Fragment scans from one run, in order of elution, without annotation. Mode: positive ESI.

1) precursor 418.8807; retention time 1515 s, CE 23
msms = [(90.0982, 98), (155.9065, 91), (156.0671, 79), (169.1867, 82), (181.1067, 85), (233.0884, 100), (300.9637, 95), (303.8032, 98), (336.7141, 93), (370.7762, 98)]

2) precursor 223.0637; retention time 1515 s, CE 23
msms = [(70.0651, 14), (81.9831, 16), (202.0656, 31), (223.0639, 100)]

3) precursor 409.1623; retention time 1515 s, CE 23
msms = [(58.0905, 51), (86.1074, 45), (88.0086, 44), (326.2411, 50), (409.1611, 100)]

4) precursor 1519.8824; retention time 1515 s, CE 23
msms = [(194.3990, 73), (243.3136, 66), (337.9857, 72), (417.8017, 81), (1104.7021, 81), (1418.4172, 100)]

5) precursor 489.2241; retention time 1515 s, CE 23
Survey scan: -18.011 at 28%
msms = [(104.0236, 8), (252.9095, 6), (312.0044, 7), (418.9941, 8), (489.2249, 100)]

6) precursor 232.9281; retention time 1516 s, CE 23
msms = [(66.9515, 79), (133.0483, 100)]

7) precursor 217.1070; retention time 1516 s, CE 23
msms = [(93.1052, 17), (155.0699, 20), (155.8340, 18), (174.0841, 15), (211.8864, 17), (217.1065, 100)]

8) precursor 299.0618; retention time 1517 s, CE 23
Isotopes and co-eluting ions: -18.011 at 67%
msms = [(55.0140, 60), (79.1011, 59), (126.8783, 63), (225.1275, 61), (299.0621, 100)]

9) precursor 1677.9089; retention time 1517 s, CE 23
msms = [(161.8167, 81), (177.2384, 77), (197.6564, 71), (209.4857, 79), (354.8002, 87), (820.7139, 85), (839.6146, 73), (943.1528, 78), (969.6848, 100), (1022.3287, 81), (1089.5709, 82), (1140.4142, 88), (1639.3597, 77)]

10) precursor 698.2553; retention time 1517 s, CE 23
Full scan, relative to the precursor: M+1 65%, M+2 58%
msms = [(221.0848, 74), (237.7951, 45), (239.0951, 85), (295.1039, 66), (299.0611, 63), (369.1226, 100), (415.0220, 57), (573.6141, 40), (677.4278, 41)]

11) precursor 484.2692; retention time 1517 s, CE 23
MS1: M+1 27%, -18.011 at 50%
msms = [(77.0706, 47), (82.9100, 49), (128.9968, 54), (200.8770, 45), (202.0654, 94), (360.7683, 48), (484.2752, 100)]

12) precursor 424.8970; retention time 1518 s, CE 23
msms = [(202.0656, 100), (226.0551, 62), (293.7576, 52), (316.1914, 57), (336.9805, 52), (356.8494, 68), (376.6683, 60), (396.7209, 55), (420.4514, 58)]

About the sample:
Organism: Homo sapiens
Mass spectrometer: Thermo Orbitrap Exploris 240
Sample: treatment: HCMV infection (TB40/E-GFP); material: cultured fibroblast cells; strain: HFF-hTERT fibroblasts; time: 48 hours post infection; sample source: Primary human fibroblast cells (HFF)
Project: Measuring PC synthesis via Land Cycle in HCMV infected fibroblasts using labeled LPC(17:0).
